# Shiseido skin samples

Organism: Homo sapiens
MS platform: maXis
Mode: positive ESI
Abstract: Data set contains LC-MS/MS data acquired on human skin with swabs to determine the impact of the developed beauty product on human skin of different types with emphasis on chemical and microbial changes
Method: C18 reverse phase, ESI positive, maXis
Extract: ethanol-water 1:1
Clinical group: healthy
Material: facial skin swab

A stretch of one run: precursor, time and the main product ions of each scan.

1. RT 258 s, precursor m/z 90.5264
"mz","Abundance"
"88.0221","100"
"79.0175","19"
"90.5295","16"
"81.6490","3"

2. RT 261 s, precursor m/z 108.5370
"mz","Abundance"
"87.0096","100"
"97.0343","98"
"79.0170","86"
"86.0261","83"
"96.0117","16"

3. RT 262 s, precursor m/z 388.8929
"mz","Abundance"
"332.8658","100"
"388.8960","78"
"359.8821","70"
"370.8863","63"
"316.8395","60"
"368.8821","52"
"326.8412","50"
"292.9047","43"
"333.8616","42"
"149.0616","37"

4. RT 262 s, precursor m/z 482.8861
"mz","Abundance"
"428.8592","100"
"392.8233","99"
"193.9457","61"
"301.9044","58"
"446.8633","57"
"271.9295","54"
"95.0843","53"
"463.0301","51"
"199.0171","50"
"465.8716","47"

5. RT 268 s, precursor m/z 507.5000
"mz","Abundance"
"507.4997","100"
"498.4974","59"
"369.2735","17"
"470.1331","12"
"320.9287","12"
"498.4470","11"
"107.0882","10"
"445.9329","10"
"472.5017","10"
"498.3259","10"

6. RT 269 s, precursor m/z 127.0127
"mz","Abundance"
"84.9618","100"
"102.9706","78"
"99.0033","52"
"114.0296","41"

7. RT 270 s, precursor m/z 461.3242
"mz","Abundance"
"461.3224","100"
"132.1040","15"
"446.8651","5"
"443.3076","5"
"227.2057","4"
"379.2863","3"
"402.1826","3"
"430.8220","3"
"448.1943","3"
"254.8759","3"

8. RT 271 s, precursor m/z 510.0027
"mz","Abundance"
"507.5021","100"
"498.4860","85"
"339.9330","59"
"229.9370","53"
"508.4986","48"
"343.1479","46"
"281.0980","41"
"293.1031","41"
"372.3907","41"
"298.0325","41"

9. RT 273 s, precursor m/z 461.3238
"mz","Abundance"
"423.7505","100"
"399.8696","99"
"130.0495","85"
"363.8596","85"
"428.8374","85"
"442.1238","79"
"317.1693","77"
"415.4753","77"
"439.9957","77"
"103.0750","72"

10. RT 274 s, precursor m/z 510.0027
"mz","Abundance"
"507.4954","100"
"498.4905","65"
"229.9333","22"
"507.9990","20"
"161.0962","9"
"490.0002","8"
"481.4110","8"
"321.9289","8"
"457.8199","8"
"466.1540","8"

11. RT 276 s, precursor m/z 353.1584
"mz","Abundance"
"353.1568","100"
"308.9038","14"
"169.0767","10"
"258.1390","10"
"212.9131","8"
"260.8568","8"
"336.8861","8"
"253.1788","8"
"338.8951","8"
"351.2114","8"

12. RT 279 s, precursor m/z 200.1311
"mz","Abundance"
"200.1294","100"
"184.9686","28"
"164.9281","23"
"176.9807","22"
"170.9671","20"
"165.9402","18"
"155.9205","17"
"191.1049","17"
"192.1284","15"

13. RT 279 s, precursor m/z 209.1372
"mz","Abundance"
"200.9477","100"
"191.1236","86"
"162.0012","81"
"107.0853","70"
"83.0853","64"
"133.0866","61"
"84.9603","40"
"198.1253","9"

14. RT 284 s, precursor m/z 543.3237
"mz","Abundance"
"507.4976","100"
"498.4945","93"
"543.3308","87"
"352.2525","67"
"324.8466","60"
"402.4064","54"
"410.8353","54"
"462.0420","46"
"349.0377","46"
"350.8697","46"

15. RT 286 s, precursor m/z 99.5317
"mz","Abundance"
"88.0267","100"
"79.0237","55"
"90.0260","54"

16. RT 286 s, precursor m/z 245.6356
"mz","Abundance"
"232.1251","100"
"243.1306","87"
"234.1255","77"
"230.9306","52"
"212.9740","47"
"225.1238","47"
"240.0198","42"
"205.9118","32"
"86.9762","31"
"118.0010","31"

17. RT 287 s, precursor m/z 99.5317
"mz","Abundance"
"97.0289","100"
"79.0173","60"
"88.0219","32"
"78.9969","30"
"92.0179","21"

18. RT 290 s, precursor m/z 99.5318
"mz","Abundance"
"88.0222","100"
"97.0293","47"
"79.0179","36"
"79.0311","11"
"91.0297","10"
"87.0064","9"

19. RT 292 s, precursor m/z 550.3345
"mz","Abundance"
"550.3345","100"
"548.3544","13"
"103.0730","8"
"547.3383","8"
"474.7662","6"
"547.8113","5"
"202.1251","5"
"309.1606","4"
"478.5309","4"
"293.8743","4"

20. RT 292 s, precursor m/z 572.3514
"mz","Abundance"
"569.3356","100"
"563.3373","62"
"471.7850","62"
"531.7898","61"
"335.0949","60"
"389.3307","59"
"133.0931","55"
"570.3824","54"
"277.2071","53"
"398.3971","53"

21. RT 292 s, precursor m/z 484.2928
"mz","Abundance"
"484.2905","100"
"103.0739","38"
"464.8682","35"
"438.9984","22"
"133.0905","21"
"429.8336","19"
"294.8704","19"
"350.8708","19"
"452.1589","18"
"481.2798","17"

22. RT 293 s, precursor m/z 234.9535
"mz","Abundance"
"216.9365","100"
"207.0484","80"
"198.9275","75"
"221.9407","70"
"151.1133","63"
"233.0812","60"
"219.1397","58"
"152.9788","9"

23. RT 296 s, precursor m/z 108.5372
"mz","Abundance"
"97.0297","100"
"77.9980","53"
"99.9442","35"
"90.9480","29"

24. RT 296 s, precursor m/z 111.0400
"mz","Abundance"
"88.0227","100"
"97.0305","29"
"100.0314","19"
"79.0169","14"
"92.9830","11"
"91.0254","10"
"99.0155","10"
"109.1346","6"
"109.0380","6"
"82.1173","2"

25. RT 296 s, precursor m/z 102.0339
"mz","Abundance"
"84.9597","100"
"79.0173","62"
"88.0234","39"
"90.0215","26"

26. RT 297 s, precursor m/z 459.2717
"mz","Abundance"
"457.2661","100"
"312.2195","97"
"148.0622","75"
"459.2732","67"
"102.0536","66"
"263.1905","35"
"451.8586","28"
"99.9919","25"
"359.8696","24"
"414.1469","24"

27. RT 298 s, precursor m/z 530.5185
"mz","Abundance"
"528.8223","100"
"510.0012","88"
"471.2585","87"
"507.4948","80"
"519.0062","78"
"442.5133","77"
"253.9191","75"
"389.0370","75"
"475.8061","67"
"407.8693","65"

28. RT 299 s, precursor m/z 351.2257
"mz","Abundance"
"351.2250","100"
"169.0612","23"
"314.8896","20"
"338.1031","20"
"308.9059","20"
"332.8835","20"
"303.0751","16"
"331.9290","14"
"323.8785","14"
"151.0280","13"

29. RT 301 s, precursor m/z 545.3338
"mz","Abundance"
"545.3311","100"
"219.1242","21"
"314.8467","17"
"412.8400","16"
"453.1650","15"
"393.8364","14"
"410.8344","14"
"499.2761","14"
"408.3621","14"
"345.7907","13"

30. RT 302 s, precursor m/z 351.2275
"mz","Abundance"
"349.1863","100"
"149.1319","53"
"266.8515","53"
"308.9128","48"
"321.9048","44"
"207.0597","43"
"118.0026","42"
"340.8860","42"
"206.8963","41"
"329.0522","40"

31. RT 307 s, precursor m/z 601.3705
"mz","Abundance"
"601.3679","100"
"598.8666","22"
"147.1044","15"
"598.3537","13"
"599.3606","11"
"446.8487","10"
"408.8673","10"
"363.8685","9"
"349.9035","9"
"311.1463","9"

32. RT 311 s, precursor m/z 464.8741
"mz","Abundance"
"446.8565","100"
"428.8506","46"
"293.8608","39"
"374.8194","34"
"117.0909","32"
"464.8784","27"
"311.8784","25"
"392.8214","23"
"447.8636","22"
"186.9194","22"

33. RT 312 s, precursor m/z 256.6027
"mz","Abundance"
"245.0936","100"
"254.0999","41"
"178.0564","36"
"158.9952","36"
"254.0693","26"
"236.0873","25"
"205.0722","24"
"243.9362","22"
"246.0988","20"
"169.0556","17"

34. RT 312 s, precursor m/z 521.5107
"mz","Abundance"
"507.4962","100"
"498.9895","62"
"480.4933","51"
"498.4922","48"
"519.3332","47"
"507.9952","42"
"508.4938","36"
"516.5029","36"
"517.0021","32"
"519.3012","32"

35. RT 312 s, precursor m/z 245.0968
"mz","Abundance"
"222.0268","100"
"204.0181","70"
"245.0993","53"
"183.1773","42"
"140.0024","39"
"176.0219","34"
"203.1063","28"
"186.0121","26"
"214.1164","21"
"227.0805","20"

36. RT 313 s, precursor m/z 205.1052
"mz","Abundance"
"183.1760","100"
"139.9996","86"
"176.0209","81"
"158.0133","60"
"167.9968","49"
"162.0444","43"
"186.0058","40"
"140.9851","37"
"178.0538","34"
"141.0060","34"

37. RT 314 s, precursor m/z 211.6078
"mz","Abundance"
"204.0169","100"
"183.1730","93"
"158.0093","47"
"167.9992","41"
"186.0088","40"
"109.1042","36"
"141.0058","30"
"140.0041","25"
"194.1184","24"
"194.0144","24"

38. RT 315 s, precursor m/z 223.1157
"mz","Abundance"
"204.0185","100"
"167.9965","52"
"95.0881","34"
"97.0932","31"
"140.0049","27"
"166.9325","26"
"212.1092","24"
"176.0204","24"
"214.1436","23"
"194.0964","23"

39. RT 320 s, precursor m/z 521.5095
"mz","Abundance"
"507.4983","100"
"498.4944","56"
"451.4901","38"
"499.0006","26"
"518.9717","20"
"508.0052","18"
"519.2721","17"
"196.9162","16"
"339.8533","14"
"454.9305","14"

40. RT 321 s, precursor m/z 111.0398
"mz","Abundance"
"88.0240","100"
"99.5304","81"
"90.5251","56"
"108.5412","43"
"100.0338","29"
"99.8242","6"
"90.1321","5"
"100.2195","4"

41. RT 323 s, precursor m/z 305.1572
"mz","Abundance"
"109.1005","100"
"287.1594","60"
"293.1107","48"
"213.1122","46"
"303.2386","44"
"179.0173","39"
"137.0091","35"
"263.0864","20"
"288.9235","8"

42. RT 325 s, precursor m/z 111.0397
"mz","Abundance"
"97.0279","100"
"79.0173","88"
"88.0222","82"
"100.0311","70"
"99.9040","14"
"91.0523","4"

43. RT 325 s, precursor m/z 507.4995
"mz","Abundance"
"507.4992","100"
"498.4960","41"
"395.4788","19"
"498.9867","19"
"505.3022","17"
"442.4875","15"
"335.3210","13"
"474.4921","12"
"502.2558","12"
"105.0352","12"

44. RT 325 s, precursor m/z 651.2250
"mz","Abundance"
"337.1064","100"
"338.1068","15"
"483.4117","11"
"401.9892","11"
"458.8277","11"
"444.7795","10"
"461.8138","10"
"103.0754","10"
"468.3336","10"
"605.2084","9"

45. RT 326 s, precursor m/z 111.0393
"mz","Abundance"
"88.0226","100"
"97.0293","69"
"79.0192","42"
"100.0325","35"
"87.0046","22"
"91.0258","18"
"99.0113","18"
"79.0006","16"
"96.0064","3"
"97.9916","3"

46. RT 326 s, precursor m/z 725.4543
"mz","Abundance"
"725.4507","100"
"253.1661","18"
"561.7755","16"
"117.0932","13"
"147.1035","12"
"408.8215","11"
"425.7796","11"
"489.7701","11"
"565.3688","11"
"307.2263","11"

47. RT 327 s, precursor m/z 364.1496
"mz","Abundance"
"341.1284","100"
"359.1420","71"
"190.9557","34"
"208.9694","18"
"136.9179","16"
"360.1157","15"
"279.9143","14"
"306.8988","14"
"342.1320","14"
"345.1258","13"

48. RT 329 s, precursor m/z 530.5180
"mz","Abundance"
"498.4888","100"
"507.4965","86"
"453.7660","44"
"195.1170","43"
"507.9948","42"
"302.9867","42"
"356.8081","42"
"296.9642","41"
"441.9908","41"
"508.0230","40"

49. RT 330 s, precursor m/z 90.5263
"mz","Abundance"
"88.0226","100"
"79.0182","18"
"79.0606","3"
"75.0164","3"

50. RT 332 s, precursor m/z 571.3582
"mz","Abundance"
"571.3564","100"
"433.4811","21"
"569.3326","21"
"474.5190","20"
"567.9958","20"
"462.1465","19"
"569.6721","19"
"532.7853","18"
"284.1853","18"
"493.7950","18"

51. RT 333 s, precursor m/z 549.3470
"mz","Abundance"
"549.3435","100"
"103.0774","25"
"547.3278","20"
"182.1040","19"
"526.9942","19"
"167.1104","15"
"504.7772","15"
"129.0925","14"
"246.0722","14"
"117.0905","13"

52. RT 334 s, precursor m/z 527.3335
"mz","Abundance"
"507.4995","100"
"103.0766","69"
"525.3240","66"
"292.9049","65"
"311.8154","64"
"524.8285","63"
"498.4939","60"
"238.9643","54"
"472.8227","53"
"332.8888","51"

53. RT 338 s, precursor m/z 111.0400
"mz","Abundance"
"88.0240","100"
"97.0299","68"
"79.0177","40"
"102.0321","23"
"77.9829","21"
"100.0320","8"
"97.1049","4"

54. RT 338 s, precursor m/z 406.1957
"mz","Abundance"
"406.1916","100"
"388.1821","40"
"368.8754","21"
"370.8797","17"
"389.1833","16"
"386.8857","15"
"388.8920","13"
"396.8911","11"
"403.1503","11"
"352.8699","10"

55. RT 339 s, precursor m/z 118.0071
"mz","Abundance"
"99.0049","100"
"100.9954","58"

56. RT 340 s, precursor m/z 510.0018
"mz","Abundance"
"507.5006","100"
"498.4959","68"
"507.9975","44"
"508.4967","21"
"433.9497","20"
"498.9886","18"
"472.8562","17"
"320.9135","17"
"454.9398","16"
"451.5037","15"

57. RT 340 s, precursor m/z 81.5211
"mz","Abundance"
"79.0169","100"

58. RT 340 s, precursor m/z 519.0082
"mz","Abundance"
"507.5013","100"
"498.4911","76"
"507.9946","31"
"516.5027","21"
"452.0264","16"
"509.0194","12"
"458.8344","12"
"501.0065","11"
"478.1306","10"
"95.0162","10"

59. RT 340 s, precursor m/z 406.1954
"mz","Abundance"
"406.1915","100"
"338.1815","25"
"295.3303","24"
"314.8598","24"
"243.8803","22"
"388.1966","21"
"319.9256","21"
"248.0632","20"
"404.2919","19"
"214.9276","17"

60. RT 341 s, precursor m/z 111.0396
"mz","Abundance"
"88.0223","100"
"97.0266","38"
"79.0175","24"
"91.0267","15"
"78.9817","14"
"99.0140","14"
"100.0359","14"
"105.0132","13"
"84.9999","13"
